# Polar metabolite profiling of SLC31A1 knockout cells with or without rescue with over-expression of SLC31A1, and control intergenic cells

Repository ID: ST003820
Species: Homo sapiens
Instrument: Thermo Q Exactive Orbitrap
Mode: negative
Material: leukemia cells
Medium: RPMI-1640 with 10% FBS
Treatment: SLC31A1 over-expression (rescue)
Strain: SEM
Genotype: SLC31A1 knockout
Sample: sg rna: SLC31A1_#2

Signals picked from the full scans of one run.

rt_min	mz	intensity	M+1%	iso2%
1.69	441.253	2.2e8	22	3
1.69	337.206	1.4e7	18	-
1.70	325.184	2.3e8	19	-
1.70	339.200	4.4e7	18	-
1.70	293.180	1.7e7	16	-
1.72	353.201	3.1e8	16	4
1.72	309.174	2.4e8	15	-
1.72	374.245	1.2e7	23	-
1.72	435.958	8.2e6	-	-
1.74	311.169	3.8e8	19	4
1.75	265.148	4.3e8	12	4
1.75	297.153	2.5e8	16	4
1.75	283.264	2.6e7	17	-
1.75	327.180	1.0e7	-	-
1.75	820.572	8.8e6	-	-
1.75	256.236	7.1e6	-	-
1.78	298.943	9.3e7	-	-
1.78	281.143	7.9e6	-	-
1.78	106.041	5.3e6	-	-
1.79	279.127	6.8e6	19	15
1.79	283.138	4.3e6	22	-
1.80	255.233	4.0e7	-	-
1.80	689.153	2.5e7	38	15
1.80	735.174	1.4e7	30	14
1.80	454.969	1.2e7	-	-
1.80	721.158	9.4e6	38	14
1.80	237.117	9.0e6	-	-
1.80	733.179	8.5e6	32	-
1.80	309.155	7.3e6	12	-
1.80	332.006	6.9e6	-	-
1.80	777.205	6.5e6	31	-
1.80	325.169	5.0e6	-	-
1.80	295.137	4.8e6	18	-
1.80	227.202	4.7e6	18	-
1.82	422.997	5.9e8	18	8
1.82	350.975	4.9e7	-	-
1.82	249.153	5.3e6	-	-
1.83	379.007	6.1e8	16	8
1.83	226.018	2.7e8	9	5
1.83	153.997	1.8e8	6	4
1.83	333.014	6.4e7	16	12
1.83	242.013	5.1e7	11	4
1.83	306.985	3.1e7	13	-
1.83	847.001	2.6e7	37	21
1.83	364.985	1.2e7	14	-
1.83	265.029	9.4e6	17	-
1.83	347.034	8.4e6	22	-
1.83	289.980	5.8e6	-	-
1.83	169.992	5.7e6	-	-
1.83	349.009	5.4e6	-	-
1.83	408.981	5.1e6	-	-
1.83	209.085	4.9e6	-	-
1.83	749.189	4.6e6	55	-
1.83	249.077	4.5e6	26	-
1.85	420.034	4.4e6	15	-
1.85	248.080	4.5e7	26	-
1.85	241.072	1.1e7	26	-
1.85	351.979	6.9e6	-	-
1.85	352.971	4.9e6	-	-
1.88	199.170	3.1e7	14	-
1.88	357.240	1.2e7	24	-
1.88	393.023	5.6e6	-	-
1.88	152.989	4.6e6	-	-
1.91	343.260	3.9e7	21	2
1.91	193.090	1.1e7	-	-
1.91	274.003	8.5e6	-	-
1.95	547.964	5.5e7	23	37
1.95	315.229	4.3e7	21	2
1.95	258.008	2.1e7	9	5
1.95	429.297	7.2e6	-	-
1.96	171.139	3.0e7	11	-
1.96	210.041	6.0e6	-	-
1.99	157.123	4.7e7	10	-
1.99	165.041	1.3e7	-	-
1.99	201.150	5.7e6	-	-
2.01	401.266	9.0e7	23	3
2.01	102.056	6.3e7	-	-
2.01	211.134	2.2e7	12	-
2.01	369.313	1.5e7	20	3
2.01	345.086	4.9e6	11	-
2.03	333.092	3.6e7	20	4
2.04	287.198	1.6e8	15	1
2.04	192.049	5.9e7	10	5
2.04	289.102	1.3e7	18	3
2.04	215.165	5.7e6	11	-
2.06	279.045	1.5e7	13	4
2.07	341.281	3.2e8	21	2
2.07	143.108	2.6e7	8	-
2.07	301.177	1.0e7	15	-
2.07	629.487	9.7e6	33	8
2.07	301.060	8.1e6	9	4
2.07	323.035	4.8e6	18	-
2.07	297.291	4.6e6	19	-
2.07	449.171	4.4e6	20	-
2.08	683.571	7.8e6	47	-
2.09	373.235	2.2e7	20	3
2.09	242.176	1.6e7	15	-
2.11	444.345	1.2e7	27	5
2.12	313.250	1.6e8	18	2
2.12	129.092	2.2e7	-	-
